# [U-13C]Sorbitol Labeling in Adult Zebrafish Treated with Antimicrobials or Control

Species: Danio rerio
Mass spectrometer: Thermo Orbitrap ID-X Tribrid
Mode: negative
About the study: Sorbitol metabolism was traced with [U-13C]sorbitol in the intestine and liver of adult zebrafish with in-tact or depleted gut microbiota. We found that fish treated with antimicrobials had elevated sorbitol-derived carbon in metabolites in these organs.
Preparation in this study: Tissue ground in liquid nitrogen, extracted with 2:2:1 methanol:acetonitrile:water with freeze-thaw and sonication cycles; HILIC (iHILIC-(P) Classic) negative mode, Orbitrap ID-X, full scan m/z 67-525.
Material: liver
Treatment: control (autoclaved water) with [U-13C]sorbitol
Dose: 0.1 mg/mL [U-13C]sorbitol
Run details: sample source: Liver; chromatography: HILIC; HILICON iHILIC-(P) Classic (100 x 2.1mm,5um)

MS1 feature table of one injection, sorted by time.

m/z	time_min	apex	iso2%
160.993	13.42	3.5e3	-
392.881	13.42	3.4e3	-
508.843	13.42	3.1e3	-
101.024	13.42	1.0e4	-
214.917	13.42	9.9e3	-
450.922	13.42	6.5e3	-
290.890	13.42	5.4e3	-
82.041	13.42	4.3e3	-
75.009	13.42	4.2e3	-
101.061	13.42	3.9e3	-
283.266	13.42	3.5e3	-
258.945	13.42	3.5e3	-
218.007	13.42	3.2e3	-
212.921	13.43	1.2e4	-
348.845	13.43	4.9e3	-
101.061	13.43	2.8e3	-
174.952	13.44	6.0e4	-
506.844	13.44	8.6e3	-
312.935	13.44	2.8e3	-
408.867	13.45	5.3e4	-
184.985	13.45	1.5e4	-
308.900	13.45	1.2e4	-
173.424	13.45	1.0e4	-
88.988	13.45	5.9e3	-
562.766	13.45	5.8e3	-
353.948	13.45	5.1e3	-
162.940	13.45	5.1e3	-
103.041	13.45	4.1e3	-
97.977	13.45	3.1e3	-
161.045	13.45	2.9e3	-
426.833	13.45	7.2e4	-
354.925	13.45	4.6e3	-
248.889	13.45	4.1e3	-
76.979	13.45	4.1e3	-
149.944	13.45	3.7e3	-
410.846	13.45	3.4e3	-
156.997	13.46	2.4e4	-
256.966	13.46	9.0e3	-
390.875	13.46	8.9e3	-
466.787	13.46	7.5e3	-
354.943	13.46	7.5e3	-
201.027	13.46	6.5e3	-
132.947	13.46	6.3e3	-
564.841	13.46	6.1e3	-
162.939	13.46	5.9e3	-
112.999	13.46	5.7e3	-
314.980	13.46	3.7e3	-
222.941	13.46	3.1e3	-
106.041	13.46	3.1e3	-
214.911	13.47	6.7e4	-
464.789	13.47	2.8e4	-
428.831	13.47	1.2e4	-
256.967	13.47	8.3e3	-
410.865	13.47	7.4e3	-
255.971	13.47	4.8e3	-
446.823	13.47	4.2e3	-
88.988	13.48	9.7e3	-
184.987	13.48	8.3e3	-
602.797	13.48	5.6e3	-
202.079	13.48	4.9e3	-
109.041	13.48	4.2e3	-
256.949	13.48	1.1e4	-
75.009	13.48	7.2e3	-
101.025	13.48	4.6e3	-
143.970	13.48	3.7e3	-
255.235	13.49	8.3e3	-
68.996	13.49	6.2e3	-
121.031	13.49	4.2e3	-
99.020	13.49	3.0e3	-
256.947	13.50	1.7e4	13
336.971	13.50	8.2e3	-
274.934	13.50	7.2e3	-
121.039	13.50	5.1e3	-
174.952	13.51	8.3e4	-
103.040	13.51	7.0e3	-
348.836	13.51	6.9e3	-
526.885	13.51	4.0e3	-
330.870	13.51	2.9e3	-
121.029	13.51	5.6e3	-
131.035	13.51	4.6e3	-
76.980	13.51	4.2e3	-
98.025	13.51	3.7e3	-
116.035	13.51	3.2e3	-
74.025	13.51	3.1e3	-
174.965	13.52	2.0e4	-
212.919	13.52	1.2e4	-
158.950	13.52	8.2e3	-
112.999	13.52	7.4e3	-
98.956	13.52	4.9e3	-
232.893	13.52	3.4e3	-
389.880	13.52	3.4e3	-
111.021	13.52	2.8e3	-
174.963	13.53	5.4e4	-
217.005	13.53	1.3e4	-
310.880	13.53	1.1e4	-
213.916	13.53	8.1e3	-
79.957	13.53	5.1e3	-
214.919	13.53	4.8e3	-
546.792	13.53	3.6e3	-
143.071	13.53	2.9e3	-
89.025	13.54	2.2e4	-
194.937	13.54	1.3e4	-
83.025	13.54	7.0e3	-
116.935	13.54	3.8e3	-
294.960	13.55	6.3e3	-
171.103	13.55	3.7e3	-
216.918	13.55	3.4e3	-
490.871	13.55	3.2e3	-
392.893	13.55	1.6e4	-
194.938	13.55	6.8e3	-
116.072	13.55	6.8e3	-
94.981	13.55	5.8e3	-
158.997	13.56	3.9e3	-
213.917	13.56	3.3e3	-
174.952	13.57	8.0e4	-
272.924	13.57	4.3e4	-
120.038	13.57	1.6e4	-
173.423	13.57	9.7e3	-
98.956	13.57	9.6e3	-
296.914	13.57	8.9e3	-
130.088	13.57	7.9e3	-
118.993	13.57	7.0e3	-
332.862	13.57	4.9e3	-
75.009	13.57	4.8e3	-
121.040	13.57	4.1e3	-
278.929	13.57	3.8e3	-
372.891	13.57	3.3e3	-
161.045	13.57	3.3e3	-
332.872	13.57	2.9e3	-
295.919	13.58	4.4e3	-
196.983	13.58	3.5e3	-
102.056	13.58	2.9e3	-
238.994	13.58	2.6e4	12
410.859	13.58	2.4e4	-
238.996	13.58	1.6e4	20
73.030	13.58	8.3e3	-
293.178	13.58	5.1e3	-
448.815	13.59	1.0e4	-
151.043	13.59	4.6e3	-
178.964	13.59	4.3e3	-
134.865	13.59	3.5e3	-
143.107	13.59	3.3e3	-
178.963	13.60	9.1e3	-
336.973	13.60	6.2e3	-
157.950	13.60	3.3e3	-
174.980	13.60	3.0e3	-
174.951	13.61	2.3e4	-
114.937	13.61	6.6e3	-
174.986	13.61	3.5e3	-
256.236	13.61	3.3e3	-
432.841	13.62	1.0e4	-
112.052	13.62	7.9e3	-
101.025	13.62	4.5e3	-
141.003	13.62	4.4e3	-
140.964	13.62	4.3e3	-
376.919	13.62	1.6e4	-
278.986	13.62	5.3e3	-
68.996	13.63	1.3e4	-
320.997	13.63	8.5e3	-
88.004	13.63	4.1e3	-
292.926	13.63	4.0e3	-
174.944	13.64	6.9e3	-
87.009	13.64	6.5e3	-
200.945	13.64	3.7e3	-
316.898	13.65	6.4e3	-
174.884	13.65	4.4e3	-
87.009	13.65	4.2e3	-
124.040	13.66	3.8e3	-
99.007	13.66	1.0e5	-
198.943	13.66	6.2e3	-
257.963	13.66	3.7e3	-
175.056	13.66	2.9e3	-
372.904	13.67	7.7e4	-
305.023	13.67	2.1e4	-
142.996	13.67	1.0e4	-
173.424	13.67	7.8e3	-
146.966	13.67	6.6e3	-
116.972	13.67	4.8e3	-
279.948	13.67	3.5e3	-
174.916	13.67	3.0e3	-
262.955	13.68	4.5e3	-
174.944	13.68	4.5e3	-
198.944	13.68	4.2e3	-
403.001	13.68	3.2e3	-
178.973	13.68	3.1e3	-
232.915	13.68	3.0e3	-
82.003	13.68	3.0e3	-
263.012	13.69	8.8e3	-
246.984	13.69	3.8e3	-
394.885	13.70	2.9e4	-
360.945	13.70	1.7e4	-
197.942	13.70	5.6e3	-
68.996	13.70	3.7e3	-
113.000	13.70	2.9e3	-
442.949	13.70	2.9e3	-
196.941	13.70	1.5e4	-
300.924	13.70	8.6e3	-
127.997	13.70	3.2e3	-
174.952	13.71	3.3e4	-
141.023	13.71	2.1e4	-
